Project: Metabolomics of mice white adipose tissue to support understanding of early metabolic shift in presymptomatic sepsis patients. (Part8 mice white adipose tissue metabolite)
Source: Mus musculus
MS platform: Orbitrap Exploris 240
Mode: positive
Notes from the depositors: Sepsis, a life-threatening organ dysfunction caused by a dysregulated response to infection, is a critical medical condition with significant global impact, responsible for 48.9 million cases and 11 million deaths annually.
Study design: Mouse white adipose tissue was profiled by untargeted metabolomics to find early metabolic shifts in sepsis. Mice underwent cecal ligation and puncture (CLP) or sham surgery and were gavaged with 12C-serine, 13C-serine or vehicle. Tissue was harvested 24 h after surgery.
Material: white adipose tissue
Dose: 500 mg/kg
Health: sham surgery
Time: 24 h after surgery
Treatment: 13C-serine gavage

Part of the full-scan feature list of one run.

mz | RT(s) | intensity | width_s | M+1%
186.149 | 404 | 7.7e5 | 3 | -
223.154 | 404 | 6.0e5 | 3 | -
393.755 | 404 | 4.7e5 | 4 | 44
784.218 | 404 | 2.3e5 | 4 | -
407.265 | 404 | 2.3e5 | 5 | -
732.406 | 404 | 2.0e5 | 5 | -
129.091 | 404 | 1.7e5 | 3 | -
354.285 | 404 | 1.2e5 | 3 | -
263.142 | 405 | 9.8e5 | 3 | -
366.202 | 405 | 5.2e5 | 3 | -
627.314 | 405 | 4.8e5 | 4 | 68
206.154 | 405 | 4.8e5 | 3 | -
123.117 | 405 | 3.9e5 | 3 | -
310.150 | 405 | 3.3e5 | 5 | -
709.389 | 405 | 2.3e5 | 5 | -
227.022 | 405 | 1.6e5 | 3 | -
117.055 | 405 | 1.2e5 | 4 | -
613.296 | 406 | 9.8e5 | 3 | -
251.139 | 406 | 6.1e5 | 3 | -
340.260 | 406 | 5.4e5 | 3 | -
514.793 | 406 | 3.9e5 | 3 | 42
336.192 | 406 | 3.2e5 | 3 | -
702.399 | 406 | 3.1e5 | 3 | -
107.085 | 406 | 2.8e5 | 5 | -
687.600 | 406 | 2.6e5 | 4 | -
685.697 | 406 | 2.3e5 | 4 | -
132.102 | 406 | 2.3e5 | 5 | -
405.214 | 406 | 2.1e5 | 3 | -
304.175 | 406 | 1.1e5 | 11 | -
187.096 | 406 | 7.7e5 | 3 | -
580.826 | 406 | 7.5e5 | 3 | -
86.096 | 406 | 3.7e5 | 3 | -
685.979 | 406 | 2.9e5 | 4 | -
293.123 | 406 | 2.0e5 | 3 | -
709.431 | 406 | 1.2e5 | 7 | -
305.117 | 407 | 1.1e6 | 2 | -
193.143 | 407 | 6.5e5 | 5 | -
685.854 | 407 | 5.0e5 | 3 | -
315.105 | 407 | 4.9e5 | 5 | -
312.202 | 407 | 4.7e5 | 2 | -
